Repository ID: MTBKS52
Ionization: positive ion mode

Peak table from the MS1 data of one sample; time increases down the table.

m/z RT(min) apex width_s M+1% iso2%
294.899 0.72 1.1e1 3 - -
148.057 0.73 1.1e1 4 - -
101.031 0.74 1.2e1 4 - -
1408.375 0.80 2.9e1 3 - -
990.523 0.80 4.2e1 4 - -
296.075 0.83 3.1e1 2 - -
482.989 0.86 1.6e1 2 - -
118.091 0.87 3.6e1 4 - -
202.956 0.87 1.1e1 2 - -
161.099 0.93 4.3e1 5 - -
255.116 0.93 2.2e1 2 - -
503.220 0.94 3.4e1 4 - -
189.043 0.94 1.9e1 4 - -
868.269 0.95 3.8e1 3 - -
432.179 0.95 3.8e1 4 - -
1067.338 0.95 3.0e1 5 - -
115.044 0.95 3.0e1 5 - -
1081.297 0.95 1.7e1 4 - -
696.230 0.96 3.4e1 3 - -
217.135 0.96 3.3e1 2 - -
219.106 0.96 3.0e1 4 - -
133.062 0.96 1.8e1 6 - -
414.058 0.96 4.3e1 3 - -
664.117 0.96 3.8e1 2 - -
354.113 0.96 3.1e1 2 - -
1543.385 0.97 3.1e1 2 - -
776.127 0.98 3.7e1 4 - -
491.191 0.98 2.3e1 3 - -
838.134 0.98 2.1e1 4 - -
363.015 0.98 2.0e1 3 - -
460.210 1.01 4.2e1 5 - -
530.071 1.01 2.3e1 4 - -
184.080 1.01 1.0e1 3 - -
134.046 1.01 2.1e1 8 - -
533.072 1.03 1.5e1 5 - -
286.940 1.04 1.3e1 4 - -
131.039 1.05 8.1e0 5 - -
277.036 1.07 2.8e1 9 - -
286.931 1.07 1.3e1 5 - -
259.969 1.07 1.1e1 4 - -
229.978 1.07 1.5e1 6 - -
307.105 1.07 6.4e0 3 - -
665.998 1.07 4.1e0 3 - -
205.956 1.08 3.1e1 5 - -
285.923 1.08 1.1e1 6 - -
185.952 1.08 8.1e0 3 - -
203.054 1.08 5.1e0 5 - -
394.001 1.11 2.2e1 6 - -
397.033 1.11 1.6e1 4 - -
333.985 1.11 1.3e1 6 - -
277.110 1.11 9.1e0 3 - -
231.976 1.12 1.4e1 3 - -
363.007 1.12 3.9e1 6 - -
107.073 1.12 5.1e0 5 - -
362.003 1.14 2.6e1 2 - -
334.971 1.14 1.5e1 5 - -
102.057 1.14 1.0e1 4 - -
130.050 1.15 2.1e1 3 - -
147.079 1.15 1.9e1 3 - -
326.060 1.15 1.0e1 3 - -
407.019 1.16 6.1e0 4 - -
143.948 1.16 6.1e0 4 - -
366.121 1.16 4.1e0 3 - -
277.030 1.17 2.3e1 4 - -
201.017 1.17 4.1e0 3 - -
102.059 1.18 9.1e0 6 - -
118.949 1.18 5.1e0 7 - -
113.969 1.19 3.0e1 9 - -
365.105 1.19 1.7e1 3 - -
160.998 1.20 5.1e0 5 - -
116.048 1.20 5.0e0 5 - -
161.054 1.21 5.1e0 4 - -
514.140 1.22 1.0e1 7 - -
322.095 1.23 1.8e1 7 - -
128.958 1.23 1.8e1 11 - -
187.946 1.23 6.1e0 4 - -
106.050 1.23 4.1e0 4 - -
158.968 1.24 2.1e1 6 - -
119.094 1.24 7.1e0 5 - -
276.003 1.25 2.8e1 5 - -
143.964 1.25 2.1e1 5 - -
241.895 1.25 6.8e0 3 - -
152.059 1.26 2.4e1 3 - -
134.051 1.27 1.4e1 6 - -
189.043 1.27 1.0e1 4 - -
111.037 1.28 7.1e0 3 - -
138.061 1.29 8.1e0 3 - -
101.028 1.29 1.3e1 2 - -
170.000 1.29 1.2e1 3 - -
337.102 1.29 7.7e0 4 - -
558.084 1.29 5.1e0 4 - -
133.059 1.30 7.5e0 8 - -
136.066 1.31 2.5e1 6 - -
152.063 1.32 2.5e1 4 - -
155.009 1.34 2.5e1 7 - -
263.022 1.34 1.8e1 7 - -
104.112 1.35 2.9e1 6 - -
130.051 1.35 2.1e1 2 - -
114.978 1.35 1.1e1 4 - -
322.094 1.36 3.0e1 4 - -
